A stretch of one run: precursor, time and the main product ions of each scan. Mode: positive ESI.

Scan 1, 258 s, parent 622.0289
[152.985,29]
[161.023,27]
[182.970,27]
[223.936,52]
[224.837,24]
[227.923,41]
[246.926,28]
[247.932,30]
[248.914,23]
[251.073,24]
[254.926,37]
[269.933,33]
[274.928,45]
[289.940,51]
[290.927,51]
[291.941,27]
[295.111,25]
[393.975,102]
[411.974,26]
[413.970,35]
[415.977,32]
[457.982,31]
[475.997,25]
[477.978,33]
[540.006,95]
[541.008,29]
[558.015,52]
[622.028,999]

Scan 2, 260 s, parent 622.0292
[226.911,33]
[227.923,52]
[228.909,35]
[232.920,23]
[244.925,30]
[245.930,20]
[247.932,40]
[254.926,35]
[269.938,37]
[274.929,31]
[285.950,22]
[289.945,40]
[290.922,25]
[326.107,23]
[331.950,37]
[391.974,29]
[393.971,45]
[395.967,20]
[432.122,21]
[435.979,21]
[455.984,101]
[477.986,23]
[478.011,27]
[540.009,42]
[558.032,31]
[559.038,25]
[578.107,24]
[622.030,999]

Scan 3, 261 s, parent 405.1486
[115.054,141]
[143.050,172]
[168.082,51]
[171.043,95]
[201.055,999]
[202.056,190]
[208.964,51]
[211.135,41]
[235.108,43]
[276.112,46]
[278.180,68]
[282.940,60]
[284.091,44]
[284.132,197]
[373.168,53]

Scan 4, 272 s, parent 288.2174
[85.029,358]
[112.084,235]
[115.055,274]
[116.982,171]
[143.094,132]
[159.118,230]
[161.061,152]
[162.095,367]
[164.049,171]
[171.100,171]
[172.116,255]
[175.069,181]
[177.091,181]
[186.021,171]
[192.981,166]
[201.052,999]
[202.110,176]
[208.133,162]
[215.177,142]
[225.153,157]
[226.890,147]
[227.192,142]
[229.146,313]
[255.097,147]
[263.068,137]
[265.080,358]
[267.990,171]
[288.214,788]

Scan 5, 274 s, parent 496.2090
[104.105,187]
[133.083,192]
[166.087,379]
[189.038,276]
[194.082,182]
[195.045,217]
[201.059,438]
[210.923,202]
[222.977,192]
[226.081,394]
[228.122,221]
[240.094,167]
[280.121,167]
[285.120,167]
[286.111,187]
[301.113,221]
[303.138,999]
[304.002,167]
[304.134,256]
[306.112,236]
[339.216,177]
[354.281,340]
[378.871,167]
[383.192,212]
[398.013,177]
[402.240,167]
[435.085,241]
[481.193,172]

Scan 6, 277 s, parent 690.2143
[86.097,430]
[126.053,169]
[158.018,212]
[173.131,999]
[181.099,174]
[219.146,203]
[230.093,212]
[253.150,222]
[256.898,169]
[279.929,174]
[279.962,198]
[299.089,270]
[319.197,183]
[343.206,256]
[355.094,174]
[394.969,212]
[420.999,174]
[425.074,193]
[504.026,217]
[506.298,265]
[520.149,179]
[548.445,179]
[551.214,193]
[561.876,188]
[568.656,212]
[597.177,203]
[644.362,246]
[656.855,212]

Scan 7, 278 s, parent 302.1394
[82.075,79]
[85.031,112]
[115.054,160]
[135.042,72]
[141.016,75]
[154.161,90]
[157.117,64]
[172.043,85]
[173.062,164]
[182.999,75]
[183.913,79]
[184.957,66]
[188.955,118]
[191.050,79]
[196.960,68]
[197.095,96]
[201.055,620]
[203.090,77]
[219.969,112]
[225.163,64]
[232.994,88]
[241.144,68]
[247.089,79]
[256.123,85]
[283.124,125]
[292.102,129]
[300.218,105]
[302.137,999]

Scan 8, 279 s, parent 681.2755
[160.109,214]
[164.091,196]
[174.077,170]
[190.083,236]
[201.056,240]
[205.098,489]
[206.101,249]
[217.097,227]
[225.100,222]
[228.086,183]
[228.123,214]
[238.074,183]
[250.873,192]
[299.101,244]
[397.194,201]
[409.128,266]
[416.110,170]
[482.289,196]
[530.226,231]
[609.193,209]
[623.135,257]
[627.688,183]
[648.193,257]
[649.245,999]
[650.252,471]
[651.259,222]
[673.104,175]
[681.270,249]

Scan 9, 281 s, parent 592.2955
[141.020,202]
[149.129,207]
[198.896,182]
[209.936,256]
[211.931,192]
[223.098,212]
[234.945,320]
[255.210,600]
[273.224,236]
[276.033,197]
[289.188,246]
[306.989,187]
[310.934,207]
[331.223,226]
[372.179,197]
[382.093,217]
[391.216,202]
[417.137,192]
[467.053,236]
[471.171,207]
[482.048,280]
[489.189,999]
[493.159,246]
[510.163,212]
[513.208,221]
[531.223,192]
[548.223,256]
[555.211,192]

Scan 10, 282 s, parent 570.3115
[123.117,207]
[145.100,173]
[152.075,211]
[157.101,181]
[188.108,249]
[196.952,169]
[214.962,329]
[220.007,190]
[239.185,190]
[250.945,156]
[255.218,249]
[273.115,194]
[273.214,207]
[291.127,194]
[327.164,160]
[343.151,198]
[394.316,169]
[413.316,160]
[421.354,236]
[424.930,211]
[454.324,249]
[470.946,152]
[473.950,173]
[489.188,177]
[510.292,211]
[511.288,232]
[567.196,236]
[570.315,999]

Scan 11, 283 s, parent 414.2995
[76.040,100]
[95.086,164]
[96.086,118]
[121.067,105]
[142.084,153]
[142.939,135]
[153.020,100]
[158.079,256]
[159.130,128]
[161.134,100]
[163.110,105]
[173.133,120]
[175.146,171]
[197.060,107]
[203.179,118]
[215.176,284]
[222.073,123]
[238.142,138]
[245.198,133]
[321.257,304]
[322.256,186]
[331.220,118]
[336.226,115]
[339.271,189]
[343.171,120]
[412.234,100]
[412.271,143]
[414.303,999]

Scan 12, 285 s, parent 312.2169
[81.069,74]
[85.028,450]
[91.060,96]
[135.121,90]
[138.991,83]
[144.102,121]
[145.053,103]
[147.044,74]
[161.061,81]
[165.082,69]
[171.177,85]
[193.104,107]
[210.090,72]
[229.074,72]
[233.152,72]
[235.112,105]
[250.129,72]
[255.113,110]
[256.162,105]
[261.003,76]
[278.984,87]
[279.145,78]
[281.095,99]
[286.073,85]
[291.107,76]
[294.290,114]
[299.117,90]
[312.220,999]

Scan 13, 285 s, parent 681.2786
[80.947,139]
[83.020,131]
[152.068,202]
[159.067,127]
[164.918,159]
[213.080,163]
[243.038,143]
[245.998,151]
[255.204,234]
[278.944,131]
[287.171,131]
[291.112,202]
[299.142,999]
[300.145,218]
[323.137,182]
[334.998,166]
[349.098,135]
[353.223,170]
[357.142,147]
[359.148,166]
[361.097,155]
[369.139,186]
[383.156,131]
[397.023,194]
[429.165,698]
[498.166,151]
[502.922,159]
[619.317,147]

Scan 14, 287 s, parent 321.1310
[95.085,120]
[97.097,51]
[123.119,63]
[127.088,83]
[134.064,148]
[145.050,65]
[152.112,108]
[172.879,63]
[180.928,68]
[187.092,108]
[189.018,91]
[195.098,131]
[206.879,68]
[207.033,80]
[211.980,74]
[215.048,74]
[219.070,88]
[230.955,85]
[240.008,68]
[243.100,94]
[257.153,91]
[265.092,105]
[286.864,51]
[290.120,48]
[295.965,122]
[302.164,48]
[317.133,105]
[321.132,999]

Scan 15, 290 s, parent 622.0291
[165.005,14]
[201.165,30]
[219.071,14]
[225.932,28]
[245.940,18]
[247.932,16]
[248.915,19]
[269.935,15]
[287.951,30]
[309.961,22]
[321.241,15]
[325.172,16]
[329.949,14]
[331.956,37]
[332.946,18]
[339.273,21]
[413.987,33]
[414.302,120]
[432.315,46]
[433.982,17]
[447.307,15]
[455.989,35]
[475.989,16]
[477.986,26]
[540.009,55]
[558.010,47]
[588.209,15]
[622.029,999]

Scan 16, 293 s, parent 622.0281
[185.973,25]
[214.989,23]
[227.924,44]
[229.076,23]
[244.918,38]
[245.939,38]
[247.928,48]
[265.946,34]
[267.943,48]
[269.935,32]
[272.944,28]
[287.944,37]
[289.944,63]
[316.932,28]
[327.271,27]
[329.954,24]
[332.948,31]
[333.950,37]
[334.933,30]
[351.960,59]
[373.963,27]
[455.985,29]
[477.989,33]
[540.006,142]
[558.018,24]
[561.195,28]
[611.384,28]
[622.029,999]

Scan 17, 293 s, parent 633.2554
[143.072,171]
[158.904,203]
[172.080,179]
[189.100,231]
[204.089,199]
[213.142,171]
[219.120,191]
[226.085,276]
[240.105,179]
[255.109,227]
[255.211,215]
[270.134,227]
[271.108,361]
[299.146,459]
[317.150,195]
[345.145,999]
[346.149,370]
[347.134,268]
[401.301,317]
[432.045,284]
[437.331,179]
[438.347,244]
[446.107,191]
[481.054,171]
[481.193,195]
[577.349,171]
[631.326,211]
[633.252,329]

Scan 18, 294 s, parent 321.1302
[85.061,70]
[95.047,76]
[99.045,91]
[109.072,89]
[120.011,95]
[131.052,70]
[143.067,81]
[152.985,72]
[155.087,57]
[157.100,78]
[165.052,78]
[176.143,62]
[194.184,68]
[201.162,59]
[216.123,55]
[218.971,68]
[238.065,59]
[242.301,55]
[243.069,70]
[252.129,68]
[256.111,140]
[259.172,70]
[283.073,83]
[299.063,59]
[311.107,87]
[319.162,78]
[319.184,93]
[321.132,999]

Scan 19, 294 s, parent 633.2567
[119.054,209]
[125.035,143]
[129.092,135]
[140.998,132]
[148.077,168]
[199.146,132]
[219.067,293]
[223.136,161]
[224.114,172]
[224.878,150]
[226.088,209]
[236.933,135]
[246.960,132]
[253.192,260]
[255.208,230]
[299.139,377]
[326.789,150]
[345.139,370]
[346.143,198]
[371.141,143]
[383.302,183]
[401.307,999]
[402.306,249]
[419.313,534]
[436.147,146]
[518.197,179]
[526.141,157]
[633.247,230]

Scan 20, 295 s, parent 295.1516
[87.044,116]
[121.062,130]
[151.093,93]
[156.075,93]
[159.011,86]
[175.145,104]
[177.029,116]
[179.069,198]
[179.143,160]
[181.050,116]
[182.105,160]
[203.113,112]
[209.108,123]
[216.123,112]
[233.027,127]
[233.188,116]
[244.049,93]
[249.019,93]
[249.129,112]
[250.149,112]
[257.163,190]
[268.985,101]
[269.124,116]
[278.190,93]
[280.929,104]
[293.165,119]
[293.215,130]
[295.150,999]

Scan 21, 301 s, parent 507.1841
[95.010,88]
[100.928,90]
[113.965,155]
[136.921,162]
[142.936,82]
[151.077,119]
[154.929,121]
[195.954,176]
[234.946,100]
[271.207,83]
[308.095,82]
[309.148,98]
[325.085,87]
[327.163,122]
[343.134,134]
[344.138,90]
[361.151,119]
[407.119,100]
[408.117,88]
[425.131,178]
[443.138,999]
[444.146,189]
[461.149,87]
[462.155,103]
[470.130,85]
[484.168,137]
[485.172,189]
[507.184,129]

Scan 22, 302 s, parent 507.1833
[76.038,119]
[113.964,360]
[123.085,116]
[136.922,463]
[144.091,235]
[172.942,222]
[195.966,127]
[202.221,122]
[213.105,122]
[213.163,154]
[213.971,154]
[229.949,119]
[253.198,138]
[271.209,292]
[293.142,135]
[315.193,200]
[327.161,311]
[343.139,208]
[345.179,138]
[407.130,181]
[425.130,219]
[443.143,999]
[444.139,249]
[454.655,130]
[464.116,173]
[484.138,141]
[484.170,290]
[507.176,154]

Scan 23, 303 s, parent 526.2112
[80.949,70]
[136.922,363]
[147.115,101]
[154.930,335]
[177.947,156]
[183.086,82]
[187.150,77]
[195.963,209]
[196.956,82]
[215.008,77]
[225.171,94]
[271.204,96]
[299.141,104]
[327.164,163]
[337.260,72]
[345.172,150]
[346.178,123]
[407.122,219]
[425.131,241]
[443.140,999]
[444.146,181]
[461.151,197]
[466.156,130]
[471.262,77]
[484.175,286]
[485.183,116]
[502.192,113]
[507.188,306]

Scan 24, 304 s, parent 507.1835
[113.964,688]
[131.081,171]
[131.974,163]
[136.923,490]
[154.931,136]
[172.940,350]
[177.951,152]
[190.954,249]
[197.133,140]
[211.935,192]
[213.973,142]
[271.209,157]
[309.148,175]
[325.122,126]
[328.175,128]
[331.196,130]
[332.190,284]
[343.129,239]
[361.138,148]
[425.133,237]
[443.142,999]
[445.141,152]
[461.146,268]
[464.092,136]
[484.164,319]
[485.175,138]
[501.182,132]
[505.196,132]

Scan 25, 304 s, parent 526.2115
[136.921,309]
[148.038,96]
[154.932,277]
[158.904,121]
[195.959,94]
[214.967,123]
[232.979,88]
[236.993,108]
[253.194,125]
[271.955,100]
[281.224,148]
[284.178,111]
[309.151,106]
[327.166,92]
[345.175,225]
[363.192,150]
[389.069,92]
[403.909,94]
[425.125,111]
[443.140,999]
[444.153,113]
[461.150,204]
[466.154,134]
[483.134,88]
[484.169,271]
[501.176,125]
[502.192,127]
[504.143,88]

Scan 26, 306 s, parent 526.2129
[101.025,111]
[136.924,193]
[154.932,397]
[158.909,139]
[184.074,99]
[195.115,153]
[229.160,102]
[270.201,105]
[271.211,125]
[294.192,108]
[295.197,105]
[327.163,255]
[334.033,102]
[363.189,136]
[373.148,116]
[386.168,105]
[407.116,281]
[425.127,315]
[428.391,128]
[433.013,133]
[443.138,999]
[444.131,133]
[445.242,148]
[466.150,216]
[484.174,233]
[502.178,136]
[511.409,165]
[524.201,139]

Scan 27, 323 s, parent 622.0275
[167.935,18]
[204.972,33]
[212.914,42]
[225.933,26]
[225.960,22]
[227.924,29]
[248.922,18]
[267.939,44]
[270.925,19]
[274.927,23]
[288.928,21]
[289.944,22]
[309.956,21]
[311.945,22]
[331.947,21]
[349.972,18]
[351.964,33]
[353.963,24]
[393.973,63]
[455.994,34]
[475.998,30]
[477.991,60]
[478.991,25]
[494.014,24]
[496.021,26]
[540.011,153]
[541.005,25]
[622.029,999]

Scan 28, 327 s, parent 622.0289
[206.972,20]
[225.928,24]
[227.927,51]
[229.923,32]
[243.936,26]
[245.936,30]
[254.924,22]
[267.941,35]
[269.940,27]
[289.944,39]
[291.948,31]
[292.919,25]
[331.953,26]
[332.948,26]
[349.969,23]
[393.972,62]
[394.978,31]
[413.980,51]
[414.305,26]
[414.964,23]
[416.961,35]
[455.987,24]
[457.974,26]
[475.997,48]
[477.992,60]
[540.007,129]
[558.001,34]
[622.029,999]

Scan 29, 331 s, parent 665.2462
[136.080,102]
[172.075,94]
[187.087,140]
[188.071,155]
[205.096,166]
[215.080,97]
[229.100,131]
[233.091,163]
[241.098,174]
[269.093,152]
[300.120,118]
[315.099,380]
[315.133,718]
[316.142,173]
[333.108,290]
[425.134,154]
[426.130,93]
[443.145,493]
[444.152,195]
[461.153,126]
[465.186,116]
[488.270,131]
[511.198,606]
[512.198,219]
[528.198,162]
[529.207,999]
[530.214,343]
[587.221,104]

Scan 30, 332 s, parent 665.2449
[120.078,91]
[148.077,95]
[187.088,132]
[188.071,220]
[209.106,98]
[229.097,93]
[230.115,97]
[233.093,229]
[270.093,114]
[291.093,101]
[315.100,412]
[315.135,385]
[316.139,97]
[333.108,445]
[408.127,96]
[425.139,100]
[443.148,249]
[461.158,156]
[470.265,101]
[488.268,449]
[506.280,263]
[511.206,362]
[512.200,133]
[528.210,234]
[529.210,999]
[530.209,251]
[547.215,93]
[629.225,118]

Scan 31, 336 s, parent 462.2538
[93.069,121]
[121.103,252]
[133.098,165]
[135.081,108]
[137.134,118]
[145.104,121]
[151.076,124]
[152.070,138]
[163.147,185]
[197.131,111]
[201.164,235]
[215.176,114]
[261.153,121]
[283.183,202]
[299.138,114]
[311.130,165]
[321.040,131]
[350.173,111]
[395.213,121]
[412.125,118]
[419.141,182]
[420.105,114]
[421.175,185]
[438.178,111]
[442.256,114]
[444.244,205]
[445.248,141]
[462.252,999]

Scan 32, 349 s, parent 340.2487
[85.028,298]
[93.073,98]
[97.095,85]
[123.076,74]
[124.121,95]
[134.100,92]
[139.118,100]
[140.993,103]
[175.128,87]
[179.106,182]
[211.061,49]
[236.140,103]
[239.143,67]
[249.176,46]
[258.982,116]
[260.145,80]
[265.297,54]
[279.139,100]
[279.269,90]
[280.127,90]
[280.259,59]
[281.177,82]
[287.161,80]
[292.875,56]
[303.140,77]
[305.178,105]
[313.684,82]
[340.252,999]

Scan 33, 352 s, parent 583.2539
[112.074,74]
[125.009,97]
[163.078,70]
[184.076,269]
[209.039,128]
[225.107,70]
[227.113,83]
[251.000,72]
[267.109,165]
[268.810,66]
[279.047,74]
[281.220,74]
[283.092,66]
[285.128,182]
[297.123,523]
[299.142,93]
[302.942,70]
[330.150,72]
[360.430,83]
[373.189,99]
[403.168,72]
[405.178,79]
[419.044,77]
[434.906,66]
[445.158,93]
[521.298,91]
[524.244,66]
[583.259,999]

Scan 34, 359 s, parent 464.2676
[81.068,249]
[93.066,191]
[95.088,170]
[99.961,158]
[123.120,220]
[140.886,207]
[143.036,145]
[147.115,182]
[157.104,166]
[165.164,394]
[189.166,460]
[197.136,166]
[208.179,394]
[225.042,158]
[228.970,182]
[285.181,153]
[286.276,245]
[287.283,191]
[304.142,265]
[315.124,170]
[324.938,162]
[347.016,187]
[399.310,166]
[408.278,182]
[446.262,510]
[447.266,448]
[462.530,199]
[464.270,999]

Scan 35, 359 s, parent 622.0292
[131.957,29]
[144.075,26]
[184.132,26]
[206.969,41]
[212.911,42]
[228.908,28]
[243.936,34]
[255.112,28]
[267.939,28]
[289.935,30]
[316.132,31]
[329.953,33]
[331.955,29]
[352.942,30]
[374.685,29]
[383.245,26]
[393.963,31]
[415.981,45]
[455.989,29]
[476.002,42]
[477.988,52]
[540.001,133]
[558.018,44]
[561.101,26]
[601.249,34]
[619.257,26]
[620.406,40]
[622.028,999]

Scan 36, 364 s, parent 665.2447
[101.027,201]
[129.102,410]
[136.076,192]
[149.023,196]
[162.056,290]
[187.094,196]
[188.069,529]
[197.079,359]
[205.091,243]
[232.085,359]
[233.091,709]
[246.121,192]
[299.145,295]
[315.093,819]
[315.137,999]
[333.111,922]
[467.209,278]
[471.042,213]
[483.216,230]
[511.213,478]
[529.203,909]
[530.214,500]
[547.216,299]
[587.210,568]
[629.220,487]
[648.238,196]
[662.940,218]
[663.255,218]

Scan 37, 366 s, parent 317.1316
[79.055,124]
[85.028,215]
[112.991,131]
[122.059,147]
[136.073,281]
[138.997,137]
[160.096,160]
[161.063,144]
[166.060,134]
[202.102,170]
[206.103,137]
[207.090,137]
[211.089,206]
[211.954,140]
[215.082,180]
[216.986,147]
[224.084,127]
[225.093,157]
[243.128,127]
[254.121,153]
[273.120,131]
[279.151,229]
[288.145,147]
[299.084,131]
[299.142,999]
[300.149,242]
[305.139,147]
[313.067,137]

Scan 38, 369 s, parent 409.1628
[81.067,63]
[135.118,86]
[147.113,66]
[150.098,72]
[159.116,100]
[169.042,74]
[175.148,72]
[183.118,98]
[197.099,63]
[201.002,70]
[213.127,80]
[215.180,100]
[223.028,74]
[226.989,82]
[235.069,76]
[256.151,65]
[281.186,72]
[289.114,86]
[307.081,68]
[315.049,72]
[319.051,86]
[328.170,68]
[332.222,63]
[365.289,68]
[371.163,74]
[373.250,66]
[407.238,147]
[409.164,999]

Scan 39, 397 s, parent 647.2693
[104.110,43]
[111.116,46]
[162.080,59]
[187.086,50]
[188.069,89]
[190.084,57]
[196.103,51]
[201.907,47]
[229.098,48]
[239.120,69]
[240.124,57]
[255.112,54]
[271.150,102]
[281.129,50]
[283.102,62]
[299.070,79]
[299.139,999]
[300.139,175]
[309.123,46]
[315.106,90]
[317.112,45]
[326.120,56]
[441.166,75]
[443.176,66]
[455.965,54]
[598.227,44]
[608.855,44]
[647.267,568]

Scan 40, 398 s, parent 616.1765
[162.946,52]
[164.961,57]
[188.959,62]
[207.033,60]
[236.235,59]
[253.157,62]
[289.953,62]
[297.702,56]
[307.225,56]
[333.243,80]
[391.185,52]
[413.967,51]
[452.905,57]
[453.094,85]
[457.113,65]
[464.988,56]
[483.128,70]
[483.238,51]
[496.142,52]
[497.147,365]
[498.147,531]
[499.148,250]
[520.200,60]
[557.163,617]
[558.161,293]
[572.293,67]
[613.552,57]
[616.175,999]

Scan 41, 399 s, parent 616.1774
[125.993,32]
[187.077,43]
[203.114,35]
[224.917,34]
[225.038,32]
[227.927,49]
[262.832,39]
[267.941,60]
[269.939,35]
[294.025,36]
[331.963,63]
[355.908,36]
[443.250,34]
[465.168,35]
[495.140,60]
[496.120,37]
[496.162,62]
[497.146,83]
[498.154,334]
[499.157,92]
[535.195,33]
[539.309,38]
[541.115,33]
[543.144,37]
[557.166,391]
[558.165,149]
[614.182,90]
[616.175,999]

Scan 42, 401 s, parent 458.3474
[85.028,54]
[121.098,54]
[144.100,49]
[159.026,100]
[165.095,51]
[169.084,64]
[173.129,56]
[195.067,56]
[205.195,54]
[219.128,53]
[227.186,70]
[234.067,48]
[237.181,42]
[249.226,52]
[264.988,47]
[283.188,68]
[297.240,44]
[297.258,54]
[299.172,56]
[315.252,44]
[333.137,96]
[344.961,43]
[364.187,49]
[383.213,51]
[400.176,43]
[437.329,46]
[456.352,99]
[458.345,999]

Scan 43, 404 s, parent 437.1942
[132.088,84]
[135.117,69]
[141.089,88]
[157.082,63]
[160.120,63]
[165.048,71]
[184.074,82]
[209.012,67]
[211.073,92]
[214.164,61]
[221.102,73]
[225.049,90]
[238.931,63]
[243.905,86]
[260.214,82]
[262.997,67]
[288.037,73]
[302.195,86]
[303.129,67]
[311.134,79]
[319.053,69]
[321.126,63]
[367.178,59]
[368.933,59]
[399.113,73]
[415.132,65]
[435.288,192]
[437.195,999]

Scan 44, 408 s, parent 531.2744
[119.086,999]
[120.089,120]
[133.065,107]
[135.082,46]
[263.128,81]
[531.273,89]

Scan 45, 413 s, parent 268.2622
[80.947,603]
[83.048,697]
[93.074,339]
[105.074,622]
[111.082,961]
[135.115,565]
[181.120,509]
[187.144,659]
[191.154,452]
[203.178,678]
[212.202,584]
[223.080,603]
[223.205,716]
[227.259,452]
[249.195,999]
[251.162,659]
[252.200,904]

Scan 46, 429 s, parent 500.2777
[110.070,191]
[128.020,199]
[131.082,195]
[149.131,142]
[151.104,142]
[163.141,207]
[176.994,150]
[184.064,183]
[185.139,146]
[186.079,183]
[196.036,223]
[223.208,138]
[242.089,166]
[248.930,150]
[279.135,162]
[305.174,134]
[332.038,158]
[343.210,138]
[359.265,581]
[385.133,154]
[438.191,138]
[453.128,179]
[455.211,252]
[482.095,162]
[482.281,166]
[497.525,215]
[498.260,341]
[500.271,999]

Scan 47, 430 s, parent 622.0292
[104.104,104]
[118.903,51]
[146.980,78]
[184.077,48]
[191.961,52]
[201.162,49]
[208.966,46]
[227.941,61]
[228.077,43]
[230.917,42]
[240.108,45]
[248.928,54]
[261.166,42]
[267.941,122]
[271.941,51]
[290.928,64]
[291.939,50]
[309.207,96]
[312.162,301]
[317.087,47]
[341.184,43]
[475.982,53]
[505.236,91]
[540.010,182]
[564.305,135]
[565.310,88]
[580.272,66]
[622.033,999]

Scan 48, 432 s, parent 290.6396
[95.085,176]
[97.064,146]
[112.990,124]
[119.085,146]
[123.119,261]
[132.996,141]
[135.080,180]
[135.114,167]
[136.929,210]
[148.085,150]
[148.961,124]
[149.010,137]
[157.968,171]
[162.948,339]
[167.023,154]
[179.106,146]
[180.956,300]
[184.074,999]
[185.083,137]
[198.973,189]
[216.978,163]
[225.112,137]
[240.095,129]
[247.123,197]
[261.101,133]
[265.139,171]
[274.720,146]
[275.203,154]

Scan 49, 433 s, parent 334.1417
[81.069,108]
[105.064,37]
[109.099,43]
[110.104,40]
[114.064,54]
[123.078,43]
[126.070,65]
[133.105,40]
[191.985,46]
[201.063,71]
[209.022,46]
[211.975,60]
[221.097,25]
[224.284,34]
[249.112,48]
[261.152,68]
[263.239,35]
[274.147,54]
[288.263,25]
[289.211,28]
[297.198,29]
[301.184,55]
[301.221,26]
[313.068,37]
[317.213,43]
[331.221,49]
[332.196,54]
[334.146,999]

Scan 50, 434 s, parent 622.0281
[112.078,82]
[129.100,42]
[162.946,43]
[184.074,133]
[210.921,67]
[227.074,93]
[228.077,53]
[229.061,41]
[229.922,53]
[245.935,70]
[247.932,44]
[248.914,77]
[263.919,43]
[274.929,57]
[285.950,64]
[288.935,63]
[289.938,46]
[292.927,43]
[309.201,84]
[311.949,43]
[312.159,375]
[335.141,46]
[351.962,49]
[396.956,41]
[456.004,47]
[477.980,46]
[558.008,48]
[622.031,999]

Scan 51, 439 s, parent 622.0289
[165.092,37]
[184.074,37]
[206.971,64]
[227.927,59]
[237.105,35]
[245.946,40]
[248.992,36]
[267.940,38]
[269.938,36]
[283.018,128]
[289.944,41]
[348.940,34]
[361.273,91]
[362.147,46]
[362.265,34]
[371.957,34]
[393.185,38]
[415.973,36]
[423.103,46]
[431.226,36]
[513.158,36]
[540.001,99]
[541.010,35]
[558.026,38]
[603.419,41]
[619.297,167]
[620.309,71]
[622.028,999]

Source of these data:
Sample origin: Homo sapiens
MS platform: maXis 4G
Preparation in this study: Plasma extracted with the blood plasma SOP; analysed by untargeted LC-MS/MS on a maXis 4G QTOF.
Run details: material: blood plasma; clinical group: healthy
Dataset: Nobel twin study blood plasma
Repository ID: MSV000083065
